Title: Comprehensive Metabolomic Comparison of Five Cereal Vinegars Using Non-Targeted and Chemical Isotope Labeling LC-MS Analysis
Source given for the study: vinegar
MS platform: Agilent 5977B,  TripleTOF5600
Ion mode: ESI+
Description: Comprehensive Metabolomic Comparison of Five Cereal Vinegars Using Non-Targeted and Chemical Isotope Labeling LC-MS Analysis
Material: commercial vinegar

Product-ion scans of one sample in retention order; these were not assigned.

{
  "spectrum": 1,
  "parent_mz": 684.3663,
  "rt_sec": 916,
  "ms2": [[684.357,100],[341.026,14],[429.096,7],[355.068,6],[281.054,6],[666.326,6],[608.134,4],[429.070,3],[324.992,3],[390.210,3],[666.347,3],[151.118,3],[267.002,3],[437.123,3],[395.246,2],[323.197,2],[295.167,2],[272.132,2]]
}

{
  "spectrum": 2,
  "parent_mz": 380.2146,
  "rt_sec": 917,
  "ms2": [[380.218,100],[267.135,57],[196.090,23],[263.077,17],[166.089,12],[221.130,10],[205.140,10],[170.082,9],[162.106,9],[334.149,9],[232.118,7],[230.086,7],[228.110,7],[193.137,6],[70.071,6],[262.105,6],[141.055,6],[362.184,4]]
}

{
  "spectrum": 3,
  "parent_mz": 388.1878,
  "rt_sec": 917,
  "ms2": [[266.996,100],[355.070,93],[281.046,34],[250.960,30],[86.099,28],[73.049,27],[111.040,16],[233.158,15],[222.937,13],[91.060,12],[370.203,11],[129.054,10],[324.128,10],[182.046,9],[370.140,8],[207.027,8],[197.116,8],[178.954,7]]
}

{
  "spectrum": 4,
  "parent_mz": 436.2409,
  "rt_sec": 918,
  "ms2": [[436.235,100],[323.162,68],[210.073,26],[181.055,18],[418.156,15],[418.278,15],[234.090,14],[305.144,13],[261.112,12],[418.233,10],[167.073,9],[356.138,9],[277.143,8],[236.108,7],[221.087,7],[204.065,7],[182.055,7],[291.172,6]]
}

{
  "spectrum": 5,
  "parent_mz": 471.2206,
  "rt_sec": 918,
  "ms2": [[471.224,100],[324.154,33],[287.107,14],[86.101,12],[70.066,11],[400.168,11],[378.101,11],[211.073,9],[197.078,8],[287.126,7],[278.154,5],[122.024,5],[287.078,2],[84.048,1]]
}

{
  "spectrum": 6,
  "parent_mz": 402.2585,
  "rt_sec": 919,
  "ms2": [[72.084,100],[231.167,68],[144.102,44],[268.083,36],[86.098,30],[306.187,29],[384.195,21],[384.118,21],[369.088,21],[338.089,20],[277.072,18],[271.145,18],[221.055,16],[367.121,16],[352.103,15],[305.067,14],[169.089,14],[251.099,13]]
}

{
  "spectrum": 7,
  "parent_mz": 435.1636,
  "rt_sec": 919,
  "ms2": [[181.051,100],[167.066,70],[417.159,55],[343.092,37],[435.162,37],[153.057,26],[399.140,22],[207.068,21],[233.083,19],[417.133,15],[417.233,13],[263.092,13],[399.112,13],[173.056,13],[369.126,12],[218.048,9],[375.161,9],[86.096,9]]
}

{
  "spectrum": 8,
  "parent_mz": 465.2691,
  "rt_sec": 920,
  "ms2": [[241.153,100],[465.265,82],[144.104,55],[70.068,27],[352.184,14],[253.114,13],[322.170,10],[264.140,9],[239.133,8],[212.111,6],[320.194,5],[194.123,4],[447.153,3],[193.142,2],[188.094,2],[159.074,2],[120.079,1]]
}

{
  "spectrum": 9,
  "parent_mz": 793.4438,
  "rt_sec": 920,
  "ms2": [[793.443,100],[270.177,10],[631.379,7],[613.371,6],[500.294,4],[254.149,4],[272.163,4],[221.126,4],[393.172,4],[213.164,4],[249.120,4],[367.223,4],[718.391,4],[484.302,4],[545.279,3],[700.404,3],[682.371,3],[631.358,3]]
}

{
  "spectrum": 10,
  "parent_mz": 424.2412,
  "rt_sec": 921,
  "ms2": [[424.243,100],[167.069,43],[311.159,33],[208.087,9],[406.275,9],[311.131,7],[212.090,7],[328.191,6],[378.209,5],[165.096,5],[266.110,4],[265.103,4],[136.075,4],[135.088,3],[265.120,3],[230.108,3],[211.084,3],[180.109,2]]
}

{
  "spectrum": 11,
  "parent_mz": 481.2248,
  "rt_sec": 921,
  "ms2": [[250.118,100],[213.122,75],[249.114,56],[463.234,17],[86.098,15],[70.067,14],[128.063,13],[394.112,11],[170.073,10],[81.034,8],[222.122,8],[343.151,7],[190.090,7],[188.083,7],[120.086,7],[144.053,6],[463.081,6],[205.084,6]]
}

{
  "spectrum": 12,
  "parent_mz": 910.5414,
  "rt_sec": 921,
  "ms2": [[902.024,100],[910.530,75],[902.068,20],[901.956,15],[147.103,13],[555.286,8],[556.318,5],[700.923,3],[148.101,1]]
}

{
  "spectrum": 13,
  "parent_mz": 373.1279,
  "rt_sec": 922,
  "ms2": [[201.051,100],[269.002,94],[295.093,78],[337.105,71],[252.963,61],[267.002,56],[235.068,56],[357.065,54],[207.080,54],[355.109,52],[266.062,50],[265.047,48],[237.054,48],[281.063,44],[165.070,44],[251.069,44],[267.088,43],[178.078,41]]
}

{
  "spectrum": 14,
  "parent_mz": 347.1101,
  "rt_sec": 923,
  "ms2": [[259.099,100],[301.100,70],[287.100,59],[227.077,50],[347.108,32],[141.068,27],[329.091,26],[275.203,24],[241.087,22],[229.046,22],[139.053,20],[128.061,20],[213.052,19],[244.123,18],[199.066,16],[329.113,16],[301.114,15],[93.068,14]]
}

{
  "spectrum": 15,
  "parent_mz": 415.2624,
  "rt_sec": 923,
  "ms2": [[415.266,100],[86.099,28],[268.123,27],[291.086,16],[283.166,16],[267.144,16],[300.209,12],[159.115,12],[229.153,11],[72.080,10],[171.093,9],[369.189,9],[140.074,9],[117.067,8],[141.102,6],[128.074,5],[116.074,5],[397.105,5]]
}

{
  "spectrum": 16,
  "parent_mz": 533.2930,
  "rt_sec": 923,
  "ms2": [[533.286,100],[136.074,58],[319.160,30],[515.131,22],[418.246,15],[418.182,13],[341.161,12],[305.138,11],[389.103,10],[208.095,9],[365.136,9],[86.102,9],[305.159,8],[255.125,8],[116.071,7],[169.136,6],[374.162,6],[343.076,3]]
}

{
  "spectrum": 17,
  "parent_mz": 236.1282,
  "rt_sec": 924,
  "ms2": [[120.081,100],[218.109,51],[166.091,34],[103.056,23],[121.057,17],[192.178,11],[190.127,11],[118.920,4]]
}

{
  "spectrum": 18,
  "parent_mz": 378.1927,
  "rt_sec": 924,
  "ms2": [[219.096,100],[332.149,82],[159.080,53],[129.073,42],[325.196,41],[234.118,34],[187.070,31],[149.114,28],[86.100,26],[128.102,25],[70.068,21],[299.113,19],[131.053,19],[127.052,19],[224.066,17],[120.080,9],[268.089,9],[189.086,8]]
}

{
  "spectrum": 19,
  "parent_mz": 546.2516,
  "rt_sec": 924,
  "ms2": [[415.154,100],[289.173,83],[286.088,83],[387.140,72],[240.101,57],[318.127,44],[183.068,33],[528.204,28],[333.091,22],[157.082,15],[81.034,11]]
}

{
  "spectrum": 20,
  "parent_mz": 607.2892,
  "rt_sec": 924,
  "ms2": [[607.289,100],[509.242,7],[491.135,7],[367.190,6],[295.147,4],[293.181,4],[272.153,4],[589.184,4],[253.066,4],[563.276,4],[545.134,4],[301.118,3],[204.093,2],[397.145,2],[347.105,1]]
}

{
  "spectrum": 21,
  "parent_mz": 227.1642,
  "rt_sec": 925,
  "ms2": [[157.084,100],[156.083,88],[227.162,64],[130.068,32],[128.062,27],[77.044,25],[86.099,25],[181.078,17],[78.037,14],[84.962,12],[127.056,11],[72.049,8],[154.158,8],[135.087,7],[129.066,7],[80.064,6],[81.038,3],[65.043,3]]
}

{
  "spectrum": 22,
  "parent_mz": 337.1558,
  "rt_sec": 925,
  "ms2": [[337.154,100],[174.099,21],[192.107,12],[174.117,11],[247.083,10],[123.115,9],[279.129,7],[72.086,4],[233.967,3],[207.112,3]]
}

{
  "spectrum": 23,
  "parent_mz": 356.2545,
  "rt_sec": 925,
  "ms2": [[169.134,100],[70.067,81],[197.120,50],[160.125,35],[144.102,28],[86.099,26],[250.968,24],[338.267,17],[183.140,17],[211.154,13],[72.082,13],[69.074,13],[191.083,13],[161.103,12],[154.115,11],[338.146,11],[320.148,11],[299.115,11]]
}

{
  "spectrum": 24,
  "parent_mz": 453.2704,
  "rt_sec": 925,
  "ms2": [[229.153,100],[70.067,33],[435.285,13],[197.126,12],[322.180,7],[86.098,6],[257.184,6],[183.145,5],[116.071,4],[144.097,4],[135.084,4],[435.144,3],[184.076,3],[164.066,3],[147.079,3],[120.082,3],[169.139,3],[197.113,2]]
}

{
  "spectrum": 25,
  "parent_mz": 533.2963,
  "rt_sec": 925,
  "ms2": [[533.293,100],[136.074,38],[305.144,17],[515.215,14],[487.182,5],[473.186,5],[325.109,4],[86.101,4],[224.124,4],[418.190,3],[418.219,3],[178.102,3],[400.130,3],[319.167,3],[116.067,3],[116.077,3],[390.228,2],[86.106,2]]
}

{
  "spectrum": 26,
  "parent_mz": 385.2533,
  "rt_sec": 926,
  "ms2": [[86.099,100],[116.069,93],[293.088,78],[210.060,74],[367.135,62],[71.073,61],[183.054,51],[238.067,50],[117.077,50],[367.182,41],[231.075,41],[157.107,41],[325.127,39],[87.100,38],[120.083,35],[178.120,29],[230.159,25],[111.044,23]]
}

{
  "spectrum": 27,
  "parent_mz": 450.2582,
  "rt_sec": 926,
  "ms2": [[351.187,100],[238.104,37],[305.171,22],[178.092,14],[192.103,12],[120.080,11],[351.164,10],[350.200,10],[305.195,8],[285.069,7],[299.100,6],[144.099,5],[131.050,5],[432.070,4],[432.211,4],[360.144,4],[86.096,4],[148.079,4]]
}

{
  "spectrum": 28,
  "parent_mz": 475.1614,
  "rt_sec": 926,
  "ms2": [[279.085,100],[251.092,53],[287.139,40],[151.038,34],[247.056,22],[457.132,13],[123.044,13],[304.192,11],[193.091,11],[178.061,10],[397.170,9],[313.116,8],[191.065,8],[457.175,7],[202.081,7],[429.048,6],[189.048,6],[173.086,6]]
}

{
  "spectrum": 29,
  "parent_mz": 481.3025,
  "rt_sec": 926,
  "ms2": [[213.123,100],[249.116,30],[299.102,19],[70.067,15],[249.139,13],[120.083,12],[86.098,11],[338.248,10],[267.149,9],[116.072,9],[463.145,9],[183.116,7],[322.161,7],[151.052,7],[136.075,6],[122.103,6],[137.060,5],[237.090,4]]
}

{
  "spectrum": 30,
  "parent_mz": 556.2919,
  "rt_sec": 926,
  "ms2": [[392.122,100],[538.234,93],[328.156,76],[441.250,66],[171.090,55],[538.305,39],[397.101,34],[172.097,33],[144.088,30],[281.132,28],[368.214,24],[348.005,24],[311.141,22],[309.173,22],[145.085,20],[327.138,15],[140.067,15],[295.148,14]]
}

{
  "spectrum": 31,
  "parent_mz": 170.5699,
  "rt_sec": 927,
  "ms2": [[91.057,100],[128.056,80],[164.047,69],[93.059,52],[71.952,43],[56.966,41],[70.943,28],[166.007,26],[159.018,26],[55.937,25],[55.983,25],[103.052,21],[94.063,20],[93.070,20],[77.042,18],[65.966,11],[56.975,10],[109.985,7]]
}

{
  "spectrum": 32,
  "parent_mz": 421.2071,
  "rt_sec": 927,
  "ms2": [[378.151,100],[243.088,81],[421.203,29],[198.067,10],[172.086,8],[174.062,7],[244.100,6],[200.084,5],[315.076,4],[302.109,4],[160.052,3],[168.076,3],[345.108,3],[220.066,3],[199.041,3],[299.101,3],[403.220,2],[190.055,2]]
}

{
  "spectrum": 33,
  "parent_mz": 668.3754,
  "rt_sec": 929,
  "ms2": [[668.372,100],[650.281,11],[408.173,9],[597.322,7],[650.310,5],[279.168,5],[341.003,4],[597.365,3],[430.079,3],[538.151,3],[342.022,3],[463.205,2],[457.135,2],[285.105,2],[426.191,2],[263.132,2],[410.229,2],[386.142,2]]
}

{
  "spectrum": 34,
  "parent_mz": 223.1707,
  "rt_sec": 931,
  "ms2": [[207.032,100],[191.002,89],[162.971,12],[164.983,10],[118.999,7],[160.955,7],[73.048,7],[133.017,6],[189.027,5],[149.022,4],[75.026,4],[115.001,4],[209.009,4],[175.976,3],[61.011,3],[132.009,2],[164.941,2],[189.015,2]]
}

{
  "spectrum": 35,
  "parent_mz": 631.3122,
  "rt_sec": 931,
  "ms2": [[613.330,100],[587.288,98],[460.216,69],[488.201,54],[323.127,44],[323.150,39],[240.102,38],[525.195,37],[144.098,36],[469.121,35],[341.153,35],[442.224,34],[370.164,31],[337.116,30],[120.079,29],[295.149,28],[291.164,28],[559.298,25]]
}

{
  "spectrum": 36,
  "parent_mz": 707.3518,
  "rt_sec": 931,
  "ms2": [[707.347,100],[576.264,45],[332.212,45],[376.151,45],[489.217,36],[219.131,34],[461.224,32],[689.175,30],[635.294,29],[358.143,28],[489.239,27],[471.220,27],[671.327,17],[559.231,15],[443.230,14],[689.354,13],[558.262,12],[302.164,11]]
}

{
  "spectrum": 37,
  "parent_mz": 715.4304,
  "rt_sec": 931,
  "ms2": [[715.424,100],[428.291,15],[489.193,15],[584.352,6],[698.418,6],[697.312,6],[602.278,5],[584.331,5],[578.192,5],[230.111,5],[325.187,4],[411.144,4],[169.134,4],[539.325,4],[297.178,4],[245.125,3],[369.217,3],[327.162,3]]
}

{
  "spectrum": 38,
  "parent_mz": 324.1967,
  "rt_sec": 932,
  "ms2": [[324.194,100],[279.092,47],[306.218,33],[179.121,25],[278.126,25],[180.087,20],[149.026,19],[210.119,12],[165.067,11],[162.112,11],[151.121,10],[201.045,9],[108.061,9],[279.148,7],[109.075,7],[238.079,6],[188.064,6],[137.071,5]]
}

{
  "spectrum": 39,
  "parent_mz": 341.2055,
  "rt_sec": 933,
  "ms2": [[144.100,100],[70.067,64],[253.126,36],[165.072,24],[72.083,22],[182.076,20],[99.041,20],[251.116,20],[229.038,19],[156.079,16],[152.067,14],[170.119,13],[128.072,13],[269.129,12],[147.039,12],[256.021,12],[250.051,12],[229.048,11]]
}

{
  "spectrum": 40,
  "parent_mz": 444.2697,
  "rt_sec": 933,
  "ms2": [[214.104,100],[186.109,76],[444.275,61],[72.082,60],[231.174,41],[158.076,18],[200.054,18],[285.145,18],[233.136,13],[398.132,12],[168.102,12],[86.092,12],[182.080,11],[178.072,11],[305.171,11],[257.151,10],[255.127,10],[200.104,9]]
}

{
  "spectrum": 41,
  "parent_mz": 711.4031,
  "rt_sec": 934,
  "ms2": [[711.398,100],[466.264,78],[395.235,72],[367.237,31],[693.396,30],[581.293,26],[581.274,16],[580.300,16],[86.099,14],[430.271,13],[694.382,12],[185.122,11],[166.087,11],[317.178,10],[693.416,9],[282.149,9],[317.195,8],[212.095,7]]
}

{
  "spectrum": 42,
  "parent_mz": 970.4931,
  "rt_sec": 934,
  "ms2": [[505.235,100],[970.491,60],[953.511,26],[466.268,10],[353.182,8],[488.210,6],[488.193,6],[261.118,6],[438.280,6],[377.172,5],[359.170,5],[470.205,4],[217.134,3],[240.090,1]]
}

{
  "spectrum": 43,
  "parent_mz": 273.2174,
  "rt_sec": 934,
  "ms2": [[86.098,100],[160.133,29],[273.220,5],[69.070,4],[149.076,4],[199.181,4],[188.039,4],[77.041,3],[143.090,3],[55.061,3],[182.078,2],[169.069,2],[156.060,2],[255.068,2],[91.062,2],[72.083,2],[96.019,2],[120.080,2]]
}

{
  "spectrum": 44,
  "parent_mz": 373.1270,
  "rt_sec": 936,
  "ms2": [[325.108,100],[137.059,86],[268.995,84],[265.083,78],[293.078,70],[355.111,65],[295.092,62],[307.089,61],[177.070,58],[205.066,58],[357.068,57],[252.967,56],[308.068,55],[323.090,45],[220.056,43],[189.064,42],[201.059,41],[233.054,39]]
}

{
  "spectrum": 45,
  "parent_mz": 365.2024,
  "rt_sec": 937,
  "ms2": [[252.121,100],[206.121,12],[137.097,8],[154.082,6],[139.040,6],[319.138,4],[265.151,4],[135.081,4],[216.101,4],[229.101,3],[86.101,2],[183.083,2],[178.086,2],[319.173,1],[67.056,1]]
}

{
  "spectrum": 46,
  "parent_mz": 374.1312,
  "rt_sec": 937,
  "ms2": [[356.134,100],[328.152,56],[202.057,50],[358.080,42],[238.109,41],[270.003,40],[300.071,38],[328.131,36],[166.075,34],[224.104,33],[326.118,32],[91.061,32],[235.064,30],[250.057,28],[234.066,27],[145.068,27],[137.057,26],[177.067,23]]
}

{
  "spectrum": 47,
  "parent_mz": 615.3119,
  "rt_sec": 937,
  "ms2": [[263.139,100],[597.243,36],[240.093,32],[70.069,22],[502.016,19],[322.107,11],[399.123,8],[569.118,5],[86.094,5],[120.080,2]]
}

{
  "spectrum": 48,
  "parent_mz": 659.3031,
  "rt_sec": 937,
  "ms2": [[369.140,100],[659.313,55],[144.102,30],[516.217,28],[488.200,22],[240.094,16],[241.081,12],[599.298,11],[352.121,10],[341.150,10],[129.069,10],[70.068,9],[516.187,9],[299.101,8],[286.126,7],[470.197,7],[195.072,6],[170.063,6]]
}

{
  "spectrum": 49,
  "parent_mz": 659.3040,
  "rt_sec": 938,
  "ms2": [[659.312,100],[516.215,86],[369.145,33],[516.191,33],[240.100,32],[144.104,27],[352.132,23],[466.183,18],[195.079,17],[369.127,16],[641.253,16],[291.165,12],[357.104,12],[144.096,10],[241.077,10],[212.122,9],[174.098,8],[169.072,8]]
}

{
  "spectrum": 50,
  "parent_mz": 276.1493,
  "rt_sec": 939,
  "ms2": [[276.147,100],[259.121,35],[193.077,29],[247.116,21],[169.077,15],[195.092,14],[206.085,14],[246.102,10],[234.107,9],[192.073,9],[260.124,9],[235.105,9],[166.066,6],[140.050,6],[233.098,6],[257.106,5],[231.089,5],[167.061,5]]
}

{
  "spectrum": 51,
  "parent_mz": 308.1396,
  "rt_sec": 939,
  "ms2": [[308.144,100],[184.112,44],[264.151,40],[262.128,39],[249.122,36],[234.098,33],[182.099,32],[180.082,32],[170.099,30],[235.126,29],[181.087,29],[221.114,27],[167.076,27],[196.113,23],[264.139,15],[152.059,15],[81.048,14],[220.108,14]]
}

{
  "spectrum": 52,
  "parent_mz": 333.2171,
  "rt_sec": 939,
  "ms2": [[140.142,100],[84.082,33],[98.979,10],[70.071,7],[306.092,6],[81.033,5],[132.098,5],[315.097,4],[169.073,4],[116.076,3],[86.098,3],[68.053,3],[261.157,3],[128.107,2],[120.078,2],[117.057,2]]
}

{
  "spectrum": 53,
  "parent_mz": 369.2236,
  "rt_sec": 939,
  "ms2": [[369.225,100],[167.062,40],[140.051,9],[195.056,9],[309.131,7],[212.077,7],[178.122,7],[235.075,7],[112.084,6],[112.092,6],[192.084,6],[194.067,5],[266.128,4],[277.124,4],[166.087,4],[252.117,4],[185.072,4],[351.100,3]]
}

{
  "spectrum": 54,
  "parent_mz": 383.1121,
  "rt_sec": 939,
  "ms2": [[351.086,100],[336.062,98],[181.071,83],[265.047,80],[383.109,72],[322.081,55],[305.120,50],[262.066,50],[365.228,47],[297.106,42],[290.049,42],[365.167,39],[262.120,30],[323.140,30],[308.060,29],[294.057,28],[291.142,28],[259.093,26]]
}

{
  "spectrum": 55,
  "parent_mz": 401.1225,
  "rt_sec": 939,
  "ms2": [[351.084,100],[308.066,34],[383.114,29],[290.058,28],[336.067,26],[262.061,19],[265.047,14],[234.066,13],[318.058,12],[263.068,11],[261.054,10],[305.078,10],[209.057,8],[341.162,8],[206.073,7],[291.072,7],[237.059,7],[205.063,6]]
}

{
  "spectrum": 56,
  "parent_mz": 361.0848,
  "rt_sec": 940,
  "ms2": [[315.077,100],[258.009,15],[333.084,11],[317.096,9],[91.056,7],[140.014,6],[149.004,6],[173.127,4],[86.096,4],[272.075,3],[343.149,3],[343.177,3],[317.077,3],[176.015,3],[166.956,3],[160.131,3],[361.087,3],[190.000,2]]
}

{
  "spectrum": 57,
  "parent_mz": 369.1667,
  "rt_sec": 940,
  "ms2": [[167.059,100],[212.078,44],[140.050,41],[291.074,34],[195.053,31],[224.129,30],[351.204,29],[70.066,25],[157.109,21],[112.089,17],[325.181,17],[351.233,14],[309.135,13],[280.106,12],[239.078,11],[196.091,10],[185.074,10],[178.127,10]]
}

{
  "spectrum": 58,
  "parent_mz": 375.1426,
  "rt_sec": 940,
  "ms2": [[300.094,100],[283.088,97],[314.105,81],[167.071,73],[357.114,66],[267.054,61],[235.086,58],[195.080,50],[251.073,49],[293.087,46],[151.072,43],[271.098,40],[325.094,39],[302.105,37],[227.069,36],[223.074,36],[299.076,35],[299.096,35]]
}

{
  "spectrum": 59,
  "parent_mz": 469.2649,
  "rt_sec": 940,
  "ms2": [[144.101,100],[70.067,24],[469.259,21],[86.099,17],[140.070,13],[116.071,12],[239.141,9],[451.208,8],[112.075,8],[128.062,5],[167.083,5],[150.054,4],[229.164,4],[72.085,3],[257.178,3],[428.106,3]]
}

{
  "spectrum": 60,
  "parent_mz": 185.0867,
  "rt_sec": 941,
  "ms2": [[167.059,100],[140.050,95],[70.066,31],[141.051,29],[98.961,27],[166.055,20],[113.042,18],[138.035,14],[130.096,14],[166.039,12],[57.939,12],[70.942,10],[114.033,10],[58.945,9],[70.074,8],[60.049,7],[60.057,7],[65.041,2]]
}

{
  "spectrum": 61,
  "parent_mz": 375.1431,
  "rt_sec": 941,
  "ms2": [[300.096,100],[183.060,67],[251.071,63],[239.064,62],[283.081,60],[314.124,59],[211.076,58],[314.106,56],[293.082,55],[283.102,54],[303.139,45],[191.065,44],[167.069,44],[325.107,43],[315.113,42],[163.049,41],[270.994,39],[181.062,38]]
}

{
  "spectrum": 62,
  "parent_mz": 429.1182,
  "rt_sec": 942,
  "ms2": [[411.100,100],[383.167,59],[312.132,42],[275.057,39],[299.110,33],[411.148,32],[322.087,29],[318.055,25],[378.064,25],[396.095,21],[299.089,20],[292.066,20],[86.098,19],[184.076,19],[325.112,19],[257.098,19],[277.115,18],[211.090,17]]
}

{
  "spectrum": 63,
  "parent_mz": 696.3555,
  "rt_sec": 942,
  "ms2": [[696.350,100],[678.171,10],[678.293,9],[213.116,7],[678.230,6],[652.276,6],[319.151,6],[678.323,5],[678.362,5],[652.296,5],[177.047,5],[426.152,5],[436.123,4],[436.166,4],[678.254,4],[660.299,4],[651.208,4],[632.182,4]]
}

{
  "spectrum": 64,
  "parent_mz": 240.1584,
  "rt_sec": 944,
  "ms2": [[240.160,100],[152.090,32],[168.100,19],[196.157,16],[167.114,14],[140.105,9],[101.062,7],[166.103,7],[151.091,7],[84.046,7],[98.977,5],[84.961,5],[166.117,5],[73.069,5],[124.093,4],[55.063,1]]
}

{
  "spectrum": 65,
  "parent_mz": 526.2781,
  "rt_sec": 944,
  "ms2": [[354.264,100],[526.279,61],[508.163,48],[183.116,22],[236.169,16],[205.093,15],[86.101,10]]
}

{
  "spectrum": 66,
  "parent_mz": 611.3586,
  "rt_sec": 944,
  "ms2": [[221.083,100],[281.047,87],[356.071,83],[593.341,78],[355.064,71],[356.056,68],[355.077,68],[282.048,60],[266.995,59],[401.981,32],[382.212,31],[147.063,29],[266.022,26],[73.046,26],[248.998,25],[400.982,24],[167.072,15],[303.102,14]]
}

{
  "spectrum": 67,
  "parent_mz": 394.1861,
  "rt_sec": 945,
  "ms2": [[137.059,100],[394.185,14],[140.108,13],[251.175,13],[178.095,7],[281.159,6],[122.035,6],[70.068,6],[154.120,5],[136.060,5],[181.094,5],[376.138,5],[358.261,5],[223.181,5],[152.101,4],[192.103,3],[94.042,3],[211.079,3]]
}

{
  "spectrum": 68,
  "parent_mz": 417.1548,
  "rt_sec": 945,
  "ms2": [[181.049,100],[417.153,27],[399.139,23],[156.056,9],[153.054,8],[217.090,7],[245.081,4],[167.071,4],[338.120,3],[173.062,3],[70.067,3],[277.093,3],[84.045,3],[197.122,2],[185.047,2],[184.052,2],[77.040,2],[129.074,2]]
}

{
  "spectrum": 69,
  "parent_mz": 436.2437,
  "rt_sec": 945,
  "ms2": [[436.239,100],[323.157,23],[339.171,19],[210.068,18],[323.142,16],[277.165,16],[144.108,7],[86.098,7],[321.171,6],[178.091,6],[293.183,6],[286.105,6],[149.027,6],[263.073,6],[132.076,5],[123.045,5],[176.073,5],[166.077,5]]
}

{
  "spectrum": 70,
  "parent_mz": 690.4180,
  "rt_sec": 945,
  "ms2": [[690.409,100],[299.171,58],[525.340,45],[412.257,38],[672.305,38],[271.167,34],[497.341,25],[525.317,24],[412.238,18],[86.100,17],[390.191,16],[384.259,16],[672.348,13],[279.174,12],[186.084,11],[559.328,10],[199.177,10],[323.191,9]]
}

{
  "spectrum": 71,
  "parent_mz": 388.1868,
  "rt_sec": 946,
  "ms2": [[266.997,100],[355.063,46],[355.080,40],[281.051,37],[73.050,34],[250.970,31],[370.180,24],[138.088,20],[248.989,20],[120.086,15],[370.136,13],[129.055,13],[265.016,11],[166.090,11],[223.110,10],[371.104,8],[206.096,8],[342.193,8]]
}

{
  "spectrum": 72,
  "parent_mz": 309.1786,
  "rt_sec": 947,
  "ms2": [[263.079,100],[309.176,68],[205.075,58],[206.087,45],[291.200,33],[273.200,29],[180.083,19],[249.095,18],[193.074,18],[67.057,18],[79.057,17],[291.070,15],[207.090,15],[216.065,14],[235.090,13],[177.066,11],[77.042,11],[291.131,11]]
}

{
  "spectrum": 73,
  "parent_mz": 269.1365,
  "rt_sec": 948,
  "ms2": [[199.094,100],[198.095,46],[269.134,34],[171.099,32],[156.073,24],[155.071,22],[128.058,14],[137.056,10],[129.051,10],[123.081,9],[181.090,8],[154.063,8],[223.095,6],[91.058,6],[155.051,5],[152.063,5],[129.068,2],[69.069,2]]
}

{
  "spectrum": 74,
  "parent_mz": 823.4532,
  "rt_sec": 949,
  "ms2": [[823.444,100],[456.247,9],[456.182,8],[805.322,6],[692.344,4],[281.111,3],[343.191,3],[805.447,3],[181.059,3],[656.324,3],[247.103,2],[550.312,2],[542.323,2],[230.085,2],[806.451,1],[446.273,1],[333.191,1]]
}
